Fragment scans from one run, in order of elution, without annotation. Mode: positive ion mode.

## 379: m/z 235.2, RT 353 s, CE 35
> m/z: 86.1 Int.: 100

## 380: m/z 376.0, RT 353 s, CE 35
> m/z: 308.0 Int.: 100

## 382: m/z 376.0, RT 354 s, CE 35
> m/z: 308.0 Int.: 100

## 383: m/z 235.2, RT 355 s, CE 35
> m/z: 86.1 Int.: 100

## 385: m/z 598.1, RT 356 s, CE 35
> m/z: 395.1 Int.: 100

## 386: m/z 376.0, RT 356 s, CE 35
> m/z: 308.0 Int.: 100

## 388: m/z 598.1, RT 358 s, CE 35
> m/z: 395.0 Int.: 100

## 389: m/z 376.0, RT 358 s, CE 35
> m/z: 308.0 Int.: 100

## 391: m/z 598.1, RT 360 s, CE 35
> m/z: 395.1 Int.: 100

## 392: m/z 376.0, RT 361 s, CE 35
> m/z: 308.0 Int.: 100

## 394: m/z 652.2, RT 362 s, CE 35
> m/z: 195.4 Int.: 18
> m/z: 324.9 Int.: 37
> m/z: 408.1 Int.: 9
> m/z: 421.3 Int.: 13
> m/z: 449.1 Int.: 43
> m/z: 456.0 Int.: 17
> m/z: 486.9 Int.: 16
> m/z: 505.2 Int.: 16
> m/z: 519.1 Int.: 11
> m/z: 532.1 Int.: 12
> m/z: 547.6 Int.: 11
> m/z: 590.7 Int.: 22
> m/z: 592.3 Int.: 63
> m/z: 607.5 Int.: 14
> m/z: 620.2 Int.: 28
> m/z: 625.3 Int.: 23
> m/z: 634.2 Int.: 100
> m/z: 634.9 Int.: 25

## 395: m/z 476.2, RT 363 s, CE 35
> m/z: 134.1 Int.: 100
> m/z: 148.1 Int.: 22
> m/z: 163.1 Int.: 25
> m/z: 206.2 Int.: 36
> m/z: 247.2 Int.: 10
> m/z: 291.0 Int.: 10
> m/z: 306.9 Int.: 10
> m/z: 324.3 Int.: 17
> m/z: 325.0 Int.: 20
> m/z: 329.1 Int.: 16
> m/z: 343.0 Int.: 20
> m/z: 344.2 Int.: 20
> m/z: 347.2 Int.: 9
> m/z: 364.3 Int.: 49
> m/z: 383.6 Int.: 21
> m/z: 440.2 Int.: 15
> m/z: 458.1 Int.: 88
> m/z: 459.1 Int.: 31

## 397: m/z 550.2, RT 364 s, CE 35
> m/z: 207.9 Int.: 100
> m/z: 254.8 Int.: 64
> m/z: 315.1 Int.: 10
> m/z: 316.2 Int.: 16
> m/z: 365.0 Int.: 14
> m/z: 385.0 Int.: 10
> m/z: 400.0 Int.: 25
> m/z: 403.1 Int.: 16
> m/z: 417.3 Int.: 11
> m/z: 418.3 Int.: 18
> m/z: 438.2 Int.: 25
> m/z: 445.2 Int.: 9
> m/z: 472.1 Int.: 18
> m/z: 490.2 Int.: 26
> m/z: 518.0 Int.: 9
> m/z: 531.9 Int.: 10
> m/z: 533.3 Int.: 10
> m/z: 536.6 Int.: 12

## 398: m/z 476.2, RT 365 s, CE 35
> m/z: 134.1 Int.: 56
> m/z: 148.2 Int.: 22
> m/z: 163.1 Int.: 26
> m/z: 195.2 Int.: 11
> m/z: 206.1 Int.: 8
> m/z: 287.1 Int.: 10
> m/z: 295.9 Int.: 10
> m/z: 300.4 Int.: 9
> m/z: 304.3 Int.: 10
> m/z: 325.0 Int.: 38
> m/z: 329.2 Int.: 8
> m/z: 344.2 Int.: 13
> m/z: 364.2 Int.: 33
> m/z: 405.0 Int.: 13
> m/z: 440.0 Int.: 23
> m/z: 441.0 Int.: 9
> m/z: 458.1 Int.: 100
> m/z: 459.1 Int.: 26

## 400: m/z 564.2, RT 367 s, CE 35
> m/z: 255.0 Int.: 100
> m/z: 416.8 Int.: 40
> m/z: 546.3 Int.: 4

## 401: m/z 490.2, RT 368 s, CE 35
> m/z: 148.1 Int.: 100

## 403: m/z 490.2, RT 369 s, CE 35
> m/z: 148.1 Int.: 100

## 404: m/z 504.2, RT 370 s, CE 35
> m/z: 148.1 Int.: 100
> m/z: 250.2 Int.: 8
> m/z: 333.1 Int.: 10
> m/z: 368.4 Int.: 5
> m/z: 369.3 Int.: 16
> m/z: 371.1 Int.: 4
> m/z: 399.0 Int.: 5
> m/z: 422.7 Int.: 4
> m/z: 466.1 Int.: 4
> m/z: 485.9 Int.: 8

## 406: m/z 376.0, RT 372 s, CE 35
> m/z: 308.0 Int.: 100

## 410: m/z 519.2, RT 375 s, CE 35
> m/z: 177.1 Int.: 70
> m/z: 215.4 Int.: 15
> m/z: 257.2 Int.: 32
> m/z: 273.0 Int.: 17
> m/z: 289.3 Int.: 21
> m/z: 341.1 Int.: 24
> m/z: 348.1 Int.: 26
> m/z: 353.2 Int.: 14
> m/z: 355.4 Int.: 29
> m/z: 404.4 Int.: 92
> m/z: 414.3 Int.: 16
> m/z: 421.2 Int.: 21
> m/z: 431.2 Int.: 15
> m/z: 445.2 Int.: 21
> m/z: 459.1 Int.: 39
> m/z: 482.7 Int.: 14
> m/z: 489.1 Int.: 34
> m/z: 501.0 Int.: 100

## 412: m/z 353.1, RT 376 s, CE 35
> m/z: 134.1 Int.: 5
> m/z: 177.1 Int.: 100
> m/z: 293.2 Int.: 5
> m/z: 335.2 Int.: 8

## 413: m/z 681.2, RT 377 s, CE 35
> m/z: 324.3 Int.: 4
> m/z: 324.9 Int.: 28
> m/z: 342.3 Int.: 10
> m/z: 343.0 Int.: 31
> m/z: 403.0 Int.: 6
> m/z: 504.5 Int.: 6
> m/z: 518.8 Int.: 100
> m/z: 564.8 Int.: 9

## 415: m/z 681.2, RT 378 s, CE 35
> m/z: 324.4 Int.: 10
> m/z: 325.0 Int.: 29
> m/z: 342.9 Int.: 56
> m/z: 403.0 Int.: 9
> m/z: 486.9 Int.: 5
> m/z: 504.4 Int.: 13
> m/z: 518.2 Int.: 19
> m/z: 518.9 Int.: 100
> m/z: 524.3 Int.: 7
> m/z: 565.0 Int.: 15

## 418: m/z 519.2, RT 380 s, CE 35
> m/z: 177.0 Int.: 100
> m/z: 267.2 Int.: 24
> m/z: 348.2 Int.: 17
> m/z: 445.8 Int.: 19

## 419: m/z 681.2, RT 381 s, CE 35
> m/z: 240.0 Int.: 20
> m/z: 243.2 Int.: 47
> m/z: 247.4 Int.: 36
> m/z: 257.3 Int.: 42
> m/z: 301.5 Int.: 84
> m/z: 317.4 Int.: 40
> m/z: 379.3 Int.: 20
> m/z: 403.2 Int.: 34
> m/z: 424.2 Int.: 22
> m/z: 481.4 Int.: 42
> m/z: 518.6 Int.: 19
> m/z: 519.2 Int.: 56
> m/z: 595.4 Int.: 100
> m/z: 596.3 Int.: 50
> m/z: 621.7 Int.: 86
> m/z: 624.9 Int.: 18
> m/z: 649.5 Int.: 27
> m/z: 666.6 Int.: 28

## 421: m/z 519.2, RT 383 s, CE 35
> m/z: 294.3 Int.: 67
> m/z: 404.4 Int.: 48
> m/z: 463.3 Int.: 100
> m/z: 491.2 Int.: 69

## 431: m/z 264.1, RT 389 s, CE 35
> m/z: 200.1 Int.: 5
> m/z: 228.1 Int.: 21
> m/z: 246.0 Int.: 100

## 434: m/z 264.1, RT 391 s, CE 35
> m/z: 200.0 Int.: 5
> m/z: 228.0 Int.: 21
> m/z: 246.0 Int.: 100

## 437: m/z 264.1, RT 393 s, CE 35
> m/z: 200.1 Int.: 6
> m/z: 228.0 Int.: 19
> m/z: 246.0 Int.: 100

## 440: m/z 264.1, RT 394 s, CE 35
> m/z: 200.1 Int.: 6
> m/z: 228.0 Int.: 21
> m/z: 246.0 Int.: 100

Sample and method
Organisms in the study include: Glycyrrhiza glabra, Glycyrrhiza pallidiflora, Glycyrrhiza uralensis
Instrument: LTQ-FT (Thermo Fisher Scientific)
Sample: isolate: KDRI2022_SE34_GG0001; tissue: leaf; organism: Glycyrrhiza glabra
Project: Comparison of leaf metabolits among Glycyrrhiza species
